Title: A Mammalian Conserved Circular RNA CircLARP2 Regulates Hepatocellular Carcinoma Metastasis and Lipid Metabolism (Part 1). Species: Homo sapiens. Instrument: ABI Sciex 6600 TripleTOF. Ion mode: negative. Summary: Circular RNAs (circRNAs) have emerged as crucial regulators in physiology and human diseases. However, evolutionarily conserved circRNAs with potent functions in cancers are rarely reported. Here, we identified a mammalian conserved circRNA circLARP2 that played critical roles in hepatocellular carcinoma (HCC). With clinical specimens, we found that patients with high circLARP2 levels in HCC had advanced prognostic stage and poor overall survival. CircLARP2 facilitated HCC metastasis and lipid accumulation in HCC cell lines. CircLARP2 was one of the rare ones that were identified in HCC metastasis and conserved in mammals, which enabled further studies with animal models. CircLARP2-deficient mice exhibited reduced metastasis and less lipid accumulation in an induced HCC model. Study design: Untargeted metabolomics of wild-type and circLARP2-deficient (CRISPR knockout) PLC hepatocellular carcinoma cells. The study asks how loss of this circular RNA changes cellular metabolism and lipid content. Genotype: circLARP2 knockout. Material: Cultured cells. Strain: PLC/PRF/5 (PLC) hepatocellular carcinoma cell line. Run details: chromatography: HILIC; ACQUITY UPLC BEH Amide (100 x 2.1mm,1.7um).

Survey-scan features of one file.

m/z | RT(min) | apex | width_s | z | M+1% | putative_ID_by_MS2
807.006 | 7.54 | 1.3e4 | 4 | - | - |
482.961 | 7.55 | 8.0e4 | 4 | 1 | 8 |
563.275 | 7.55 | 1.1e4 | 5 | - | - |
210.029 | 7.56 | 2.6e4 | 6 | 1 | 8 |
421.065 | 7.57 | 1.1e4 | 6 | - | - |
464.943 | 7.57 | 9.5e3 | 5 | - | - |
605.058 | 7.57 | 9.3e3 | 6 | - | - |
604.058 | 7.58 | 3.9e4 | 10 | 1 | 26 | C17H24N3O17P2-
303.084 | 7.62 | 1.7e4 | 5 | 1 | 15 |
624.087 | 7.63 | 1.9e4 | 5 | 1 | 17 |
346.054 | 7.64 | 1.7e4 | 9 | - | - |
601.104 | 7.64 | 1.1e4 | 8 | 1 | 25 | C16H31N2O18P2-
243.028 | 7.64 | 9.8e3 | 13 | - | - |
271.057 | 7.65 | 2.9e4 | 4 | - | - |
289.068 | 7.65 | 1.6e4 | 4 | - | - |
323.028 | 7.67 | 5.0e4 | 6 | 1 | 12 |
463.167 | 7.67 | 1.6e4 | 3 | 1 | 16 | C17H27N4O11-
453.075 | 7.67 | 1.0e4 | 4 | - | - |
378.026 | 7.67 | 9.2e3 | 8 | 1 | 16 |
554.121 | 7.67 | 8.9e3 | 4 | 1 | 23 |
300.049 | 7.68 | 1.1e5 | 9 | 1 | 7 | C8H15NO9P-
588.076 | 7.69 | 2.5e4 | 4 | 1 | 18 | C16H24N5O15P2-
652.080 | 7.70 | 1.0e4 | 4 | 1 | 22 |
354.059 | 7.71 | 4.1e4 | 5 | 1 | 12 |
449.152 | 7.76 | 6.2e4 | 4 | - | - | C16H25N4O11-
168.991 | 7.76 | 2.3e4 | 8 | 1 | 3 |
259.023 | 7.79 | 4.0e4 | 7 | 1 | 6 |
275.088 | 7.81 | 1.8e4 | 5 | 1 | 12 | C10H15N2O7-
78.959 | 7.82 | 1.8e5 | 8 | - | - |
166.975 | 7.82 | 8.9e4 | 5 | 1 | 3 |
621.038 | 7.82 | 2.9e4 | 4 | 1 | 17 |
427.011 | 7.82 | 2.1e4 | 5 | - | - |
261.073 | 7.82 | 1.5e4 | 5 | 1 | 15 |
563.034 | 7.82 | 1.3e4 | 4 | 1 | 17 |
148.965 | 7.82 | 9.2e3 | 5 | - | - |
261.075 | 7.83 | 2.0e4 | 5 | - | - |
334.956 | 7.83 | 1.4e4 | 5 | 1 | 8 |
426.022 | 7.85 | 1.3e5 | 6 | - | - |
582.940 | 7.85 | 8.7e4 | 6 | 1 | 9 |
482.101 | 7.85 | 4.5e4 | 4 | 1 | 15 |
329.021 | 7.85 | 3.6e4 | 8 | 1 | 10 |
370.934 | 7.85 | 1.1e4 | 4 | - | - |
604.924 | 7.85 | 1.1e4 | 4 | 1 | 6 |
290.967 | 7.86 | 3.9e5 | 4 | 1 | 3 |
582.944 | 7.86 | 1.0e5 | 4 | 1 | 8 |
458.950 | 7.86 | 5.9e4 | 4 | - | - |
550.996 | 7.86 | 1.4e4 | 4 | 1 | 14 | C11H22O19P3-
460.964 | 7.86 | 1.0e4 | 5 | - | - |
229.048 | 7.87 | 8.8e3 | 4 | - | - |
184.987 | 7.88 | 1.4e4 | 13 | 1 | 7 | C3H6O7P-
577.012 | 7.89 | 5.1e4 | 3 | 1 | 16 | C15H19N2O18P2-
533.022 | 7.90 | 2.2e4 | 5 | 1 | 16 | C14H19N2O16P2-
402.993 | 7.92 | 9.9e5 | 9 | - | - |
404.998 | 7.92 | 2.3e4 | 9 | - | - |
480.976 | 7.93 | 1.2e4 | 7 | - | - |
403.997 | 7.97 | 8.3e4 | 9 | - | - |
579.025 | 8.01 | 2.8e6 | 3 | 1 | 12 | C15H21N2O18P2-
505.990 | 8.03 | 2.5e4 | 8 | - | - |
387.115 | 8.03 | 1.3e4 | 20 | 1 | 27 |
582.036 | 8.03 | 1.3e4 | 5 | - | - |
302.050 | 8.04 | 3.1e4 | 4 | - | - | C11H12NO9-
320.061 | 8.04 | 2.1e4 | 4 | - | - | C11H14NO10-
652.106 | 8.05 | 3.0e4 | 4 | - | - |
402.011 | 8.06 | 1.9e4 | 8 | - | - |
352.968 | 8.06 | 1.1e4 | 4 | - | - |
426.023 | 8.07 | 2.8e4 | 13 | - | - |
236.902 | 8.07 | 1.2e4 | 9 | - | - |
558.020 | 8.07 | 1.1e4 | 4 | - | - |
194.946 | 8.09 | 2.0e4 | 9 | - | - |
318.858 | 8.09 | 1.7e4 | 3 | - | - |
78.959 | 8.10 | 2.7e5 | 19 | - | - |
176.935 | 8.10 | 3.3e4 | 9 | - | - |
482.960 | 8.11 | 5.6e5 | 5 | 1 | 7 |
390.115 | 8.11 | 1.2e4 | 4 | - | - |
96.969 | 8.12 | 5.4e4 | 19 | - | - |
577.011 | 8.12 | 2.1e4 | 7 | 1 | 21 | C15H19N2O18P2-
376.099 | 8.12 | 8.8e3 | 4 | - | - |
620.021 | 8.13 | 1.0e4 | 3 | - | - |
606.073 | 8.15 | 1.0e5 | 9 | - | - |
611.141 | 8.16 | 7.0e5 | 3 | 1 | 21 |
554.125 | 8.16 | 4.5e4 | 5 | 1 | 23 |
305.068 | 8.16 | 9.5e3 | 5 | 2 | 26 |
482.099 | 8.18 | 9.1e3 | 6 | 1 | 13 |
425.080 | 8.20 | 1.1e5 | 13 | - | - |
427.078 | 8.20 | 9.8e3 | 17 | 1 | 16 |
350.102 | 8.21 | 1.1e4 | 17 | - | - |
191.019 | 8.24 | 3.3e5 | 27 | 1 | 5 | Citric acid, C6H8O7 [M-H]-
242.079 | 8.27 | 5.4e4 | 14 | 1 | 9 | C7H17NO6P-
111.008 | 8.27 | 3.1e4 | 27 | 1 | 6 |
280.036 | 8.27 | 2.2e4 | 14 | 1 | 8 |
173.009 | 8.27 | 1.4e4 | 23 | 1 | 7 |
182.059 | 8.27 | 1.3e4 | 19 | - | - | C5H13NO4P-
426.081 | 8.27 | 9.8e3 | 14 | - | - |
168.043 | 8.28 | 1.4e5 | 14 | 1 | 4 |
606.074 | 8.57 | 3.0e4 | 15 | 1 | 16 |
294.993 | 8.74 | 1.0e4 | 46 | - | - |
60.994 | 9.43 | 1.7e4 | 106 | - | - |
76.970 | 10.36 | 2.4e4 | 52 | - | - |
116.929 | 10.78 | 1.2e4 | 29 | - | - |
146.966 | 11.88 | 1.0e4 | 26 | - | - |
